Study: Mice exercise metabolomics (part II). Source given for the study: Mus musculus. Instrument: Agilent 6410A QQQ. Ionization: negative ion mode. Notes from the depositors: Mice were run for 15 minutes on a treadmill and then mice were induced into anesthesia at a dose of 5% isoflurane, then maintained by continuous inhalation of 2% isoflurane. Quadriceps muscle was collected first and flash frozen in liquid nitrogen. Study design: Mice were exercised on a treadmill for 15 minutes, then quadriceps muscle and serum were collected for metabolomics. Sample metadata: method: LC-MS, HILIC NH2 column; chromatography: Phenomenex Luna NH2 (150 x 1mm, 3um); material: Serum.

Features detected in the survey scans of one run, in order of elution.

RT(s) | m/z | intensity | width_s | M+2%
111 | 503.278 | 1.2e3 | 17 | -
111 | 577.343 | 1.0e3 | 13 | -
111 | 635.357 | 9.8e2 | 21 | -
111 | 439.257 | 9.3e2 | 6 | -
111 | 515.290 | 8.3e2 | 8 | -
112 | 388.297 | 1.3e3 | 10 | -
112 | 404.292 | 1.3e3 | 30 | -
112 | 737.533 | 9.4e2 | 21 | -
112 | 738.521 | 9.4e2 | 12 | -
112 | 489.284 | 8.8e2 | 20 | -
112 | 661.382 | 8.2e2 | 4 | -
112 | 924.517 | 8.0e2 | 24 | -
113 | 412.343 | 3.7e3 | 23 | -
113 | 410.327 | 2.5e3 | 18 | -
113 | 770.536 | 2.2e3 | 16 | -
113 | 828.558 | 1.7e3 | 8 | -
113 | 578.331 | 1.2e3 | 16 | -
113 | 436.286 | 1.1e3 | 4 | -
113 | 899.500 | 1.0e3 | 29 | -
113 | 351.310 | 8.6e2 | 21 | -
114 | 763.543 | 2.0e3 | 8 | -
115 | 772.529 | 1.7e3 | 12 | -
115 | 740.506 | 1.6e3 | 23 | -
115 | 729.557 | 1.4e3 | 4 | -
115 | 416.302 | 1.0e3 | 11 | -
115 | 398.344 | 9.7e2 | 13 | -
115 | 447.271 | 8.8e2 | 15 | -
116 | 824.562 | 2.5e3 | 14 | -
116 | 487.285 | 1.6e3 | 22 | -
116 | 433.292 | 1.2e3 | 15 | -
116 | 605.481 | 1.1e3 | 10 | -
116 | 800.545 | 1.0e3 | 7 | -
116 | 720.474 | 1.0e3 | 16 | -
116 | 449.180 | 9.8e2 | 11 | -
117 | 762.530 | 3.7e3 | 10 | -
117 | 802.563 | 3.3e3 | 12 | -
117 | 747.515 | 3.0e3 | 14 | -
117 | 830.587 | 2.7e3 | 4 | -
117 | 774.540 | 2.5e3 | 13 | -
117 | 393.277 | 2.4e3 | 13 | -
117 | 763.551 | 2.3e3 | 10 | -
117 | 771.535 | 2.0e3 | 13 | 78
117 | 749.514 | 1.7e3 | 18 | -
117 | 877.592 | 1.5e3 | 8 | -
117 | 639.537 | 1.5e3 | 16 | -
117 | 391.265 | 1.4e3 | 8 | -
117 | 773.544 | 1.3e3 | 12 | -
117 | 718.539 | 1.1e3 | 10 | -
117 | 716.547 | 9.8e2 | 11 | -
117 | 695.482 | 8.9e2 | 6 | -
118 | 656.563 | 3.8e3 | 14 | -
118 | 599.501 | 3.5e3 | 14 | -
118 | 854.581 | 3.4e3 | 8 | -
118 | 872.665 | 3.4e3 | 5 | -
118 | 778.558 | 3.1e3 | 13 | 76
118 | 723.517 | 3.1e3 | 14 | -
118 | 685.586 | 2.8e3 | 10 | -
118 | 536.505 | 2.8e3 | 13 | -
118 | 744.556 | 2.4e3 | 12 | -
118 | 776.558 | 2.3e3 | 12 | -
118 | 670.588 | 2.3e3 | 12 | -
118 | 630.501 | 2.1e3 | 8 | -
118 | 873.685 | 2.0e3 | 14 | -
118 | 631.496 | 2.0e3 | 14 | -
118 | 227.201 | 1.9e3 | 28 | -
118 | 529.462 | 1.8e3 | 9 | -
118 | 742.542 | 1.8e3 | 10 | -
118 | 597.524 | 1.8e3 | 10 | -
118 | 329.247 | 1.7e3 | 13 | -
118 | 813.542 | 1.5e3 | 16 | -
118 | 775.570 | 1.4e3 | 11 | -
118 | 777.551 | 1.4e3 | 9 | -
118 | 605.491 | 1.3e3 | 9 | -
118 | 721.482 | 1.2e3 | 18 | -
118 | 810.543 | 1.2e3 | 15 | -
118 | 786.516 | 1.2e3 | 22 | -
118 | 875.646 | 1.1e3 | 5 | -
118 | 645.488 | 1.1e3 | 7 | -
118 | 801.546 | 8.8e2 | 6 | -
118 | 642.565 | 8.3e2 | 15 | -
118 | 755.539 | 8.1e2 | 7 | -
118 | 647.476 | 8.0e2 | 8 | -
119 | 704.569 | 4.0e3 | 11 | -
119 | 435.288 | 3.8e3 | 16 | 74
119 | 426.357 | 3.7e3 | 17 | -
119 | 327.233 | 3.5e3 | 14 | -
119 | 705.572 | 3.2e3 | 14 | -
119 | 798.640 | 2.6e3 | 12 | -
119 | 694.634 | 2.6e3 | 12 | 28
119 | 562.520 | 2.5e3 | 16 | -
119 | 673.489 | 2.4e3 | 14 | -
119 | 810.678 | 2.1e3 | 12 | -
119 | 648.627 | 2.1e3 | 14 | -
119 | 697.495 | 2.0e3 | 13 | -
119 | 638.570 | 1.9e3 | 12 | -
119 | 285.221 | 1.6e3 | 12 | -
119 | 730.557 | 1.6e3 | 10 | -
119 | 586.496 | 1.5e3 | 17 | 52
119 | 366.329 | 1.4e3 | 19 | -
119 | 644.593 | 1.3e3 | 14 | -
119 | 658.568 | 1.2e3 | 13 | -
119 | 756.554 | 1.2e3 | 14 | -
119 | 908.607 | 1.1e3 | 9 | -
119 | 674.487 | 1.1e3 | 10 | -
119 | 665.534 | 1.1e3 | 15 | -
119 | 722.491 | 1.1e3 | 18 | -
119 | 859.669 | 1.1e3 | 5 | -
119 | 809.655 | 1.1e3 | 7 | -
119 | 800.653 | 1.1e3 | 11 | -
119 | 365.250 | 1.0e3 | 6 | -
119 | 668.574 | 9.7e2 | 7 | -
119 | 243.177 | 9.4e2 | 17 | -
119 | 912.571 | 9.2e2 | 10 | -
119 | 642.555 | 8.9e2 | 13 | -
119 | 550.517 | 8.6e2 | 10 | -
119 | 618.520 | 8.5e2 | 10 | -
119 | 424.375 | 8.0e2 | 7 | -
120 | 834.578 | 3.4e3 | 11 | -
120 | 832.591 | 3.3e3 | 11 | -
120 | 649.503 | 2.3e3 | 13 | -
120 | 364.358 | 2.2e3 | 14 | -
120 | 413.290 | 2.1e3 | 16 | -
120 | 808.662 | 2.0e3 | 7 | -
120 | 620.596 | 1.8e3 | 11 | -
120 | 657.550 | 1.7e3 | 13 | -
120 | 671.484 | 1.6e3 | 14 | -
120 | 698.502 | 1.5e3 | 12 | -
120 | 719.471 | 1.5e3 | 16 | -
120 | 812.663 | 1.5e3 | 13 | -
120 | 614.525 | 1.5e3 | 16 | 79
120 | 644.505 | 1.3e3 | 13 | -
120 | 692.620 | 1.3e3 | 16 | -
120 | 445.363 | 1.3e3 | 7 | -
120 | 732.543 | 1.1e3 | 13 | -
120 | 634.615 | 1.1e3 | 13 | -
120 | 637.515 | 9.9e2 | 12 | -
120 | 713.544 | 9.5e2 | 15 | -
120 | 659.530 | 8.7e2 | 8 | -
120 | 705.992 | 8.5e2 | 78 | -
120 | 550.522 | 8.5e2 | 13 | -
121 | 415.305 | 3.6e3 | 18 | -
121 | 334.312 | 3.0e3 | 15 | -
121 | 856.575 | 2.8e3 | 12 | -
121 | 812.541 | 2.8e3 | 10 | -
121 | 223.029 | 2.5e3 | 26 | -
121 | 751.461 | 2.4e3 | 12 | -
121 | 253.217 | 2.2e3 | 12 | -
121 | 308.295 | 2.1e3 | 12 | -
121 | 758.569 | 1.7e3 | 16 | -
121 | 303.233 | 1.5e3 | 11 | -
121 | 752.475 | 1.3e3 | 10 | -
121 | 428.339 | 1.3e3 | 25 | -
121 | 753.560 | 9.7e2 | 10 | -
121 | 901.532 | 9.3e2 | 10 | -
121 | 880.020 | 9.2e2 | 80 | -
121 | 640.536 | 8.5e2 | 13 | -
121 | 715.560 | 8.5e2 | 6 | -
121 | 431.178 | 8.3e2 | 6 | -
122 | 239.061 | 2.7e3 | 20 | -
122 | 799.649 | 1.7e3 | 9 | -
122 | 630.510 | 1.5e3 | 7 | -
122 | 463.302 | 1.3e3 | 22 | -
122 | 368.317 | 1.1e3 | 22 | -
122 | 649.629 | 9.6e2 | 13 | -
122 | 287.162 | 9.5e2 | 13 | -
123 | 352.321 | 2.9e3 | 19 | -
123 | 604.312 | 1.8e3 | 23 | -
123 | 459.327 | 1.1e3 | 16 | -
123 | 423.144 | 9.7e2 | 15 | -
123 | 280.241 | 9.7e2 | 9 | -
123 | 806.984 | 9.2e2 | 22 | -
124 | 350.307 | 3.7e3 | 21 | -
124 | 263.119 | 9.2e2 | 26 | -
125 | 172.958 | 2.1e3 | 26 | -
125 | 313.084 | 1.8e3 | 25 | -
125 | 686.604 | 1.5e3 | 7 | -
125 | 123.013 | 1.2e3 | 20 | -
125 | 265.113 | 1.2e3 | 6 | -
125 | 603.312 | 9.3e2 | 16 | -
127 | 195.811 | 1.6e3 | 27 | -
127 | 113.059 | 8.4e2 | 9 | -
128 | 297.050 | 9.9e2 | 23 | -
130 | 269.038 | 9.0e2 | 15 | -
130 | 900.496 | 8.3e2 | 19 | -
131 | 895.594 | 8.0e2 | 7 | -
132 | 199.804 | 1.1e3 | 29 | -
132 | 804.557 | 1.0e3 | 10 | -
132 | 163.061 | 8.9e2 | 18 | -
133 | 115.041 | 8.6e2 | 21 | -
134 | 155.073 | 1.1e3 | 27 | -
135 | 388.817 | 1.2e3 | 28 | -
137 | 354.852 | 9.8e2 | 14 | -
138 | 449.175 | 1.0e3 | 34 | 66
138 | 205.106 | 9.1e2 | 18 | -
140 | 421.143 | 2.9e3 | 40 | -
142 | 143.108 | 2.5e3 | 33 | -
143 | 115.076 | 2.4e3 | 26 | -
143 | 423.141 | 1.3e3 | 24 | -
143 | 134.894 | 1.3e3 | 11 | -
143 | 393.273 | 1.2e3 | 13 | -
